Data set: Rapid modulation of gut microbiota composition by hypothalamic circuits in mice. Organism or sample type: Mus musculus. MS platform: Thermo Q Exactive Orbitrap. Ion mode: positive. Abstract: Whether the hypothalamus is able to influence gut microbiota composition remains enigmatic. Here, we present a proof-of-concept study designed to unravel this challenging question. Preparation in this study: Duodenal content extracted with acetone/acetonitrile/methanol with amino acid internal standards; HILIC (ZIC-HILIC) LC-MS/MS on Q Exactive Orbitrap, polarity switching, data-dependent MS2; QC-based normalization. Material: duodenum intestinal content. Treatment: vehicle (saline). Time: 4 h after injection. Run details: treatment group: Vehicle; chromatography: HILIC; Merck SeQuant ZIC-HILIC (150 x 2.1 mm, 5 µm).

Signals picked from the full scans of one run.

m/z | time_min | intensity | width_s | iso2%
256.1264 | 18.97 | 1.6e5 | 16 | -
130.1338 | 18.97 | 9.1e4 | 13 | -
400.2955 | 18.97 | 8.8e4 | 373 | -
141.1134 | 19.03 | 6.0e5 | 222 | -
79.9897 | 19.03 | 5.9e5 | 71 | -
153.1022 | 19.03 | 4.8e4 | 71 | -
378.3112 | 19.03 | 4.7e4 | 161 | -
90.0943 | 19.03 | 3.9e4 | 26 | -
170.1286 | 19.03 | 3.7e4 | 13 | -
167.9224 | 19.03 | 3.6e4 | 61 | -
195.0055 | 19.03 | 3.3e4 | 463 | -
240.9436 | 19.03 | 3.3e4 | 58 | -
114.0622 | 19.08 | 2.7e5 | 91 | -
114.0629 | 19.08 | 2.6e5 | 77 | -
156.1495 | 19.08 | 1.0e5 | 13 | -
230.2113 | 19.08 | 3.7e4 | 428 | -
376.2955 | 19.13 | 2.9e5 | 399 | -
156.1131 | 19.13 | 5.5e4 | 26 | -
109.0761 | 19.19 | 7.6e4 | 23 | -
190.9792 | 19.19 | 7.2e4 | 19 | -
105.0423 | 19.24 | 1.7e6 | 22 | -
83.0812 | 19.29 | 8.4e4 | 22 | -
114.0997 | 19.29 | 6.3e4 | 19 | -
395.7152 | 19.29 | 5.0e4 | 19 | -
277.9216 | 19.29 | 3.7e4 | 87 | -
200.9965 | 19.29 | 3.3e4 | 155 | -
151.0614 | 19.35 | 1.7e6 | 16 | -
137.0458 | 19.35 | 9.3e5 | 16 | -
173.0784 | 19.35 | 2.4e5 | 563 | -
81.0424 | 19.35 | 9.6e4 | 174 | -
142.9385 | 19.35 | 6.3e4 | 90 | -
170.1175 | 19.35 | 3.8e4 | 444 | -
202.1437 | 19.35 | 3.5e4 | 71 | -
143.1543 | 19.40 | 4.0e4 | 13 | -
117.1386 | 19.40 | 3.7e4 | 16 | -
171.1491 | 19.56 | 4.2e5 | 775 | -
161.1647 | 19.56 | 1.8e5 | 19 | -
144.9821 | 19.62 | 1.2e6 | 39 | -
102.0913 | 19.62 | 4.0e5 | 107 | -
61.0399 | 19.62 | 3.4e5 | 344 | -
123.9407 | 19.62 | 2.1e5 | 110 | -
142.9480 | 19.62 | 1.0e5 | 107 | -
208.9182 | 19.62 | 6.5e4 | 97 | -
164.1070 | 19.62 | 4.4e4 | 543 | -
227.9255 | 19.62 | 3.8e4 | 71 | -
130.1590 | 19.67 | 1.3e6 | 116 | -
88.0757 | 19.67 | 1.2e6 | 283 | -
137.0458 | 19.67 | 9.4e5 | 71 | -
72.0809 | 19.67 | 4.5e5 | 100 | -
352.2958 | 19.67 | 2.1e5 | 348 | -
151.0964 | 19.67 | 1.9e5 | 550 | -
96.0444 | 19.67 | 1.9e5 | 505 | -
90.9766 | 19.67 | 1.3e5 | 206 | -
110.0600 | 19.67 | 1.1e5 | 39 | -
388.3052 | 19.67 | 3.6e4 | 409 | -
115.0725 | 19.67 | 3.3e4 | 84 | -
114.0345 | 19.73 | 6.6e4 | 36 | -
131.1291 | 19.83 | 1.8e5 | 19 | -
104.0706 | 19.89 | 4.9e5 | 13 | -
192.9444 | 19.94 | 1.8e5 | 100 | -
165.9254 | 19.94 | 8.9e4 | 90 | -
90.0941 | 19.94 | 3.3e4 | 45 | -
113.0840 | 20.00 | 1.6e5 | 16 | -
134.0688 | 20.00 | 8.5e4 | 16 | -
95.0634 | 20.00 | 3.4e4 | 39 | -
136.0869 | 20.05 | 1.1e5 | 19 | -
112.0829 | 20.05 | 8.9e4 | 13 | -
377.2990 | 20.05 | 7.5e4 | 360 | -
188.1757 | 20.10 | 1.2e6 | 19 | -
103.1230 | 20.10 | 1.1e5 | 16 | -
134.0634 | 20.10 | 5.9e4 | 579 | -
635.5431 | 20.10 | 4.8e4 | 132 | -
96.0574 | 20.10 | 4.3e4 | 87 | -
79.9898 | 20.16 | 5.8e5 | 183 | -
60.0811 | 20.16 | 3.3e5 | 636 | -
83.0805 | 20.16 | 1.4e5 | 39 | -
110.0601 | 20.16 | 1.1e5 | 100 | -
380.3267 | 20.16 | 9.3e4 | 373 | -
122.0600 | 20.16 | 5.2e4 | 534 | -
172.1524 | 20.16 | 4.5e4 | 395 | -
250.9027 | 20.16 | 4.0e4 | 87 | -
114.0623 | 20.21 | 1.9e5 | 71 | -
208.9491 | 20.21 | 3.5e4 | 16 | -
198.9783 | 20.26 | 4.4e4 | 16 | -
181.9882 | 20.32 | 3.9e5 | 23 | -
196.0039 | 20.32 | 8.5e4 | 26 | -
159.1491 | 20.37 | 1.6e5 | 16 | -
142.0975 | 20.42 | 1.4e5 | 19 | -
139.0178 | 20.48 | 8.1e4 | 45 | -
296.9704 | 20.48 | 8.0e4 | 22 | -
312.9426 | 20.48 | 6.8e4 | 42 | -
222.0549 | 20.48 | 4.4e4 | 48 | -
181.0284 | 20.53 | 7.0e5 | 42 | -
208.0393 | 20.53 | 4.9e5 | 42 | -
225.0293 | 20.53 | 3.3e5 | 55 | -
193.9737 | 20.53 | 2.8e5 | 48 | -
125.9859 | 20.53 | 2.7e5 | 42 | -
184.0029 | 20.53 | 2.7e5 | 48 | -
102.0339 | 20.53 | 1.7e5 | 32 | -
122.5471 | 20.53 | 1.4e5 | 42 | -
186.0186 | 20.53 | 1.2e5 | 45 | -
227.0337 | 20.53 | 1.1e5 | 45 | -
268.9803 | 20.53 | 7.5e4 | 64 | -
140.0015 | 20.53 | 6.6e4 | 38 | -
313.9606 | 20.53 | 5.4e4 | 35 | -
244.0351 | 20.53 | 5.3e4 | 48 | -
241.9613 | 20.53 | 4.8e4 | 61 | -
237.9245 | 20.53 | 4.3e4 | 58 | -
255.9437 | 20.53 | 3.6e4 | 26 | -
227.9538 | 20.53 | 3.4e4 | 48 | -
129.1386 | 20.59 | 1.1e5 | 19 | -
210.9637 | 20.59 | 8.8e4 | 61 | -
186.0073 | 20.59 | 8.1e4 | 35 | -
220.9345 | 20.59 | 6.8e4 | 58 | -
171.0056 | 20.59 | 6.2e4 | 45 | -
213.0182 | 20.59 | 5.0e4 | 38 | -
251.9900 | 20.75 | 5.3e4 | 71 | -
203.0087 | 20.80 | 4.3e4 | 71 | -
155.0926 | 20.85 | 9.0e4 | 19 | -
81.0252 | 20.85 | 4.2e4 | 154 | -
144.9821 | 20.91 | 1.3e6 | 138 | -
137.0458 | 20.96 | 8.3e5 | 35 | -
204.1230 | 21.07 | 3.4e4 | 55 | -
172.1331 | 21.12 | 4.3e4 | 454 | -
76.0394 | 21.17 | 7.0e5 | 77 | -
83.0407 | 21.17 | 1.0e5 | 19 | -
114.0347 | 21.17 | 4.5e4 | 48 | -
130.1590 | 21.23 | 1.3e6 | 48 | -
96.0574 | 21.39 | 3.7e4 | 48 | -
137.0458 | 21.44 | 7.6e5 | 23 | -
83.0806 | 21.44 | 1.2e5 | 132 | -
114.0987 | 21.44 | 6.2e4 | 93 | -
81.0642 | 21.44 | 3.9e4 | 112 | -
102.0913 | 21.71 | 3.2e5 | 16 | -
72.0809 | 21.76 | 1.4e6 | 26 | -
111.0893 | 21.82 | 7.1e4 | 16 | -
104.0706 | 21.87 | 4.7e5 | 64 | -
158.9640 | 21.87 | 9.0e4 | 286 | -
102.0913 | 21.92 | 3.5e5 | 48 | -
178.1226 | 21.92 | 6.4e4 | 672 | -
83.0814 | 21.92 | 6.2e4 | 39 | -
76.0394 | 21.98 | 4.7e5 | 48 | -
81.0425 | 21.98 | 8.6e4 | 52 | -
83.0578 | 22.03 | 3.2e5 | 58 | -
114.0621 | 22.03 | 1.3e5 | 61 | -
114.0997 | 22.03 | 3.9e4 | 19 | -
110.0600 | 22.14 | 1.1e5 | 67 | -
114.0626 | 22.19 | 1.3e5 | 55 | -
114.0622 | 22.24 | 1.4e5 | 138 | -
232.9118 | 22.24 | 3.7e4 | 116 | -
96.9218 | 22.24 | 3.4e4 | 177 | -
89.0791 | 22.30 | 6.0e4 | 531 | -
174.1349 | 22.35 | 7.8e4 | 22 | -
81.0644 | 22.51 | 3.7e4 | 64 | -
83.0628 | 22.67 | 3.1e5 | 58 | -
154.9901 | 22.67 | 6.6e4 | 344 | -
182.9851 | 22.73 | 1.4e6 | 749 | -
144.9821 | 22.73 | 1.4e6 | 64 | -
130.1590 | 22.73 | 1.3e6 | 77 | -
137.0458 | 22.73 | 7.0e5 | 48 | -
141.1134 | 22.73 | 5.1e5 | 32 | -
197.0008 | 22.73 | 4.7e5 | 556 | -
102.0913 | 22.73 | 3.7e5 | 42 | -
123.0854 | 22.73 | 2.0e5 | 579 | -
180.9897 | 22.73 | 9.5e4 | 209 | -
250.9723 | 22.73 | 3.9e4 | 93 | -
215.9794 | 22.73 | 3.3e4 | 100 | -
201.9909 | 22.78 | 9.9e4 | 183 | -
226.9360 | 22.78 | 5.2e4 | 183 | -
155.9738 | 22.83 | 4.6e4 | 129 | -
83.0656 | 22.83 | 4.5e4 | 48 | -
209.9459 | 22.89 | 1.8e5 | 231 | -
95.0635 | 22.89 | 3.4e4 | 68 | -
223.9615 | 22.94 | 4.5e4 | 93 | -
76.0393 | 22.99 | 4.3e5 | 32 | -
97.0396 | 23.10 | 8.1e4 | 880 | -
104.0706 | 23.15 | 4.6e5 | 16 | -
277.9217 | 23.15 | 6.5e4 | 71 | -
142.9480 | 23.31 | 9.2e4 | 167 | -
286.6916 | 23.31 | 4.6e4 | 36 | -
293.8956 | 23.31 | 3.7e4 | 113 | -
142.9385 | 23.31 | 3.7e4 | 170 | -
208.9182 | 23.37 | 1.0e5 | 109 | -
227.9254 | 23.42 | 3.3e4 | 164 | -
175.9542 | 23.48 | 6.9e4 | 318 | -
135.0028 | 23.48 | 6.9e4 | 283 | -
250.9028 | 23.48 | 4.4e4 | 113 | -
95.0240 | 23.48 | 3.5e4 | 630 | -
188.1281 | 23.48 | 3.3e4 | 260 | -
118.0862 | 23.53 | 1.7e6 | 64 | -
144.9821 | 23.53 | 1.4e6 | 13 | -
88.0757 | 23.53 | 1.2e6 | 170 | -
74.0601 | 23.53 | 7.5e5 | 180 | -
102.0913 | 23.53 | 3.7e5 | 77 | -
104.0706 | 23.59 | 4.7e5 | 71 | -
76.0393 | 23.59 | 4.1e5 | 29 | -
110.0600 | 23.59 | 1.2e5 | 167 | -
254.6529 | 23.59 | 5.3e4 | 48 | -
114.0629 | 23.64 | 1.1e5 | 119 | -
75.0917 | 23.64 | 9.4e4 | 35 | -
244.9974 | 23.75 | 4.6e4 | 80 | -
201.9756 | 23.80 | 2.3e5 | 80 | -
184.9855 | 23.85 | 9.0e5 | 55 | 35
226.0119 | 23.85 | 3.4e5 | 51 | 40
181.0144 | 23.85 | 1.6e5 | 61 | -
141.9833 | 23.85 | 1.2e5 | 55 | -
215.9837 | 23.85 | 6.8e4 | 58 | -
211.9463 | 23.85 | 6.6e4 | 48 | -
140.9957 | 23.85 | 3.8e4 | 51 | -
79.9898 | 23.91 | 5.6e5 | 32 | -
76.0393 | 23.91 | 4.0e5 | 19 | -
139.9879 | 23.91 | 3.5e5 | 51 | -
243.0020 | 23.91 | 1.1e5 | 71 | -
183.0098 | 23.91 | 6.6e4 | 55 | -
111.0202 | 23.91 | 5.3e4 | 38 | -
143.9584 | 23.91 | 4.8e4 | 38 | -
188.9784 | 23.91 | 4.6e4 | 51 | -
131.5335 | 23.91 | 4.3e4 | 42 | -
217.9794 | 23.91 | 4.3e4 | 67 | -
96.0574 | 23.91 | 3.9e4 | 151 | -
167.1178 | 23.91 | 3.4e4 | 61 | -
144.9821 | 23.96 | 1.4e6 | 29 | -
130.1590 | 23.96 | 1.3e6 | 42 | -
199.0012 | 23.96 | 3.6e5 | 55 | 37
203.9711 | 23.96 | 8.4e4 | 74 | -
238.0991 | 23.96 | 7.5e4 | 405 | -
222.1487 | 23.96 | 5.5e4 | 286 | -
182.0221 | 23.96 | 4.3e4 | 48 | -
122.0712 | 23.96 | 3.4e4 | 264 | -
137.0458 | 24.01 | 6.8e5 | 80 | -
141.1134 | 24.01 | 5.1e5 | 74 | -
69.0449 | 24.01 | 1.9e5 | 627 | -
168.1230 | 24.01 | 1.8e5 | 499 | -
174.9567 | 24.01 | 3.6e4 | 67 | -
140.1069 | 24.01 | 3.6e4 | 212 | -
76.0393 | 24.17 | 3.6e5 | 19 | -
144.9821 | 24.23 | 1.4e6 | 23 | -
114.0989 | 24.28 | 3.9e4 | 161 | -
85.0760 | 24.28 | 3.5e4 | 174 | -
79.9898 | 24.34 | 5.4e5 | 42 | -
141.1134 | 24.34 | 5.2e5 | 45 | -
81.0643 | 24.34 | 4.3e4 | 122 | -
118.0862 | 24.39 | 1.6e6 | 23 | -
130.1590 | 24.39 | 1.2e6 | 23 | -
95.0572 | 24.39 | 3.3e4 | 177 | -
132.0032 | 24.50 | 3.3e4 | 292 | -
104.0706 | 24.55 | 5.1e5 | 32 | -
83.0806 | 24.55 | 1.3e5 | 39 | -
166.1226 | 24.55 | 4.5e4 | 412 | -
76.0393 | 24.60 | 4.4e5 | 19 | -
84.0574 | 24.60 | 3.8e5 | 122 | -
96.0573 | 24.60 | 4.4e4 | 51 | -
227.9254 | 24.66 | 3.7e4 | 183 | -
90.0942 | 24.71 | 3.8e4 | 42 | -
102.0913 | 24.76 | 3.3e5 | 16 | -
83.0794 | 24.76 | 5.7e4 | 32 | -
84.0663 | 24.76 | 4.7e4 | 48 | -
64.0161 | 24.82 | 1.5e6 | 16 | -
225.2072 | 24.82 | 1.0e5 | 71 | -
195.9934 | 24.82 | 3.8e4 | 164 | -
137.0458 | 25.08 | 6.3e5 | 35 | -
79.9898 | 25.08 | 5.0e5 | 42 | -
104.0706 | 25.08 | 4.4e5 | 42 | -
141.1134 | 25.08 | 4.0e5 | 19 | -
441.3400 | 25.08 | 3.7e4 | 35 | -
76.0394 | 25.14 | 4.0e5 | 32 | -
114.0621 | 25.14 | 8.4e4 | 74 | -
81.0257 | 25.19 | 4.3e4 | 32 | -
82.0481 | 25.30 | 6.9e5 | 341 | -
84.0574 | 25.30 | 4.3e5 | 35 | -
72.0809 | 25.30 | 4.0e5 | 42 | -
96.0573 | 25.30 | 4.1e4 | 39 | -
94.0525 | 25.35 | 4.2e5 | 29 | -
76.0394 | 25.40 | 4.7e5 | 16 | -
60.0811 | 25.56 | 2.8e5 | 77 | -
60.0447 | 25.56 | 1.9e5 | 67 | -
83.0404 | 25.56 | 1.5e5 | 29 | -
130.1590 | 25.62 | 9.8e5 | 16 | -
141.1134 | 25.62 | 3.9e5 | 29 | -
94.0525 | 25.72 | 4.6e5 | 35 | -
267.9624 | 25.72 | 4.0e4 | 193 | -
82.0481 | 25.83 | 7.4e5 | 29 | -
130.1590 | 25.89 | 9.6e5 | 13 | -
74.0601 | 25.89 | 5.0e5 | 32 | -
104.0706 | 25.89 | 4.7e5 | 26 | -
72.0809 | 25.89 | 4.5e5 | 39 | -
141.1134 | 25.89 | 4.4e5 | 48 | -
76.0394 | 25.89 | 4.3e5 | 90 | -
83.0805 | 25.89 | 2.0e5 | 74 | -
106.0457 | 25.89 | 1.2e5 | 395 | -
110.0600 | 25.89 | 8.8e4 | 55 | -
154.0974 | 25.89 | 3.4e4 | 315 | -
137.0458 | 25.94 | 6.8e5 | 45 | -
79.9898 | 25.94 | 5.5e5 | 58 | -
132.0767 | 25.94 | 5.2e5 | 13 | -
162.1124 | 25.94 | 7.0e4 | 29 | -
183.9888 | 25.94 | 7.0e4 | 212 | -
81.0413 | 25.94 | 4.8e4 | 26 | -
102.0913 | 25.99 | 3.4e5 | 83 | -
192.9444 | 25.99 | 3.3e5 | 225 | -
114.0625 | 25.99 | 8.4e4 | 87 | -
277.9217 | 25.99 | 8.0e4 | 209 | -
82.0527 | 25.99 | 6.4e4 | 55 | -
218.9810 | 25.99 | 4.9e4 | 173 | -
104.0706 | 26.21 | 4.0e5 | 32 | -
81.0425 | 26.21 | 1.1e5 | 35 | -
114.0622 | 26.21 | 7.3e4 | 77 | -
94.0526 | 26.26 | 4.8e5 | 26 | -
72.0809 | 26.26 | 4.2e5 | 45 | -
74.0601 | 26.26 | 4.1e5 | 35 | -
61.0399 | 26.26 | 2.8e5 | 22 | -
250.9028 | 26.26 | 8.2e4 | 164 | -
82.0527 | 26.26 | 6.9e4 | 32 | -
114.0629 | 26.26 | 6.7e4 | 26 | -
293.8956 | 26.26 | 5.7e4 | 154 | -
96.0573 | 26.26 | 5.2e4 | 32 | -
257.9337 | 26.26 | 4.0e4 | 144 | -
96.0574 | 26.42 | 6.0e4 | 35 | -
90.0550 | 26.48 | 1.6e6 | 13 | -
82.0481 | 26.48 | 7.6e5 | 13 | -
115.0695 | 26.48 | 4.5e5 | 42 | -
60.0447 | 26.48 | 2.3e5 | 35 | -
141.9582 | 26.48 | 8.7e4 | 675 | -
266.8767 | 26.48 | 3.9e4 | 141 | -
81.0259 | 26.53 | 4.6e4 | 35 | -
199.9171 | 26.53 | 4.4e4 | 215 | -
125.9388 | 26.58 | 3.5e4 | 196 | -
74.0965 | 26.69 | 1.4e6 | 38 | -
148.9934 | 26.69 | 6.6e5 | 254 | -
88.0757 | 26.69 | 5.2e5 | 22 | -
84.0574 | 26.69 | 4.9e5 | 96 | -
67.0418 | 26.69 | 4.1e5 | 103 | -
61.0399 | 26.69 | 2.9e5 | 19 | -
208.9183 | 26.69 | 1.6e5 | 205 | -
224.8921 | 26.69 | 3.3e4 | 176 | -
94.0526 | 26.74 | 5.0e5 | 42 | -
141.1134 | 26.74 | 3.9e5 | 145 | -
240.9435 | 26.74 | 5.6e4 | 238 | -
83.0810 | 26.80 | 1.9e5 | 26 | -
82.0526 | 26.80 | 8.0e4 | 22 | -
114.0702 | 26.85 | 6.3e4 | 74 | -
95.0634 | 26.85 | 5.4e4 | 86 | -
167.9224 | 26.90 | 5.4e4 | 176 | -
107.9668 | 27.12 | 1.5e6 | 231 | -
137.0458 | 27.12 | 6.0e5 | 29 | -
88.0757 | 27.12 | 5.0e5 | 13 | -
115.0695 | 27.12 | 4.3e5 | 29 | -
102.0913 | 27.12 | 3.7e5 | 26 | -
84.0442 | 27.28 | 3.5e4 | 26 | -
114.0629 | 27.33 | 6.6e4 | 42 | -
110.0599 | 27.38 | 4.8e4 | 42 | -
74.0965 | 27.44 | 1.2e6 | 48 | -
130.1590 | 27.44 | 7.7e5 | 54 | -
104.0706 | 27.44 | 4.5e5 | 80 | 5
81.0471 | 27.44 | 1.4e5 | 35 | -
247.8468 | 27.44 | 5.4e4 | 116 | -
232.9886 | 27.44 | 3.8e4 | 183 | -
137.0458 | 27.49 | 7.0e5 | 26 | -
108.0682 | 27.49 | 6.0e5 | 160 | -
102.0913 | 27.49 | 4.4e5 | 13 | -
74.0601 | 27.49 | 3.0e5 | 42 | -
60.0811 | 27.49 | 3.0e5 | 109 | -
224.0115 | 27.49 | 1.6e5 | 344 | -
241.0016 | 27.49 | 1.6e5 | 292 | -
165.9254 | 27.49 | 1.6e5 | 241 | -
108.0575 | 27.49 | 1.0e5 | 247 | -
82.0527 | 27.49 | 7.7e4 | 35 | -
114.0706 | 27.49 | 6.8e4 | 42 | -
502.4980 | 27.49 | 6.7e4 | 103 | -
95.0635 | 27.49 | 6.1e4 | 64 | -
324.2893 | 27.49 | 5.5e4 | 154 | -
164.9673 | 27.49 | 3.3e4 | 51 | -
76.0393 | 27.54 | 4.6e5 | 51 | -
115.0695 | 27.54 | 4.4e5 | 22 | -
62.0603 | 27.54 | 3.2e5 | 67 | -
249.8438 | 27.54 | 4.7e4 | 173 | -
355.3395 | 27.54 | 4.0e4 | 144 | -
84.0574 | 27.60 | 7.5e5 | 35 | -
79.0291 | 27.60 | 6.5e5 | 225 | -
88.0757 | 27.60 | 5.9e5 | 42 | -
94.0525 | 27.60 | 5.4e5 | 26 | -
79.9898 | 27.60 | 4.8e5 | 35 | -
67.0418 | 27.60 | 4.6e5 | 148 | -
199.9752 | 27.60 | 3.3e5 | 270 | -
377.3240 | 27.60 | 7.2e4 | 601 | -
181.8993 | 27.60 | 7.2e4 | 125 | -
96.0574 | 27.60 | 6.0e4 | 54 | -
189.8882 | 27.60 | 5.7e4 | 151 | -
400.3205 | 27.60 | 4.8e4 | 186 | -
282.1193 | 27.60 | 3.6e4 | 154 | -
326.3049 | 27.65 | 3.6e4 | 135 | -
145.1335 | 27.70 | 1.3e5 | 563 | -
81.0649 | 27.70 | 4.1e4 | 19 | -
83.0404 | 27.76 | 2.3e5 | 19 | -
83.0813 | 27.76 | 1.7e5 | 19 | -
130.1590 | 27.81 | 6.5e5 | 13 | -
81.0251 | 27.81 | 6.0e4 | 183 | -
84.0807 | 27.86 | 1.2e6 | 22 | -
107.9668 | 27.97 | 1.0e6 | 106 | -
83.0804 | 27.97 | 2.4e5 | 29 | -
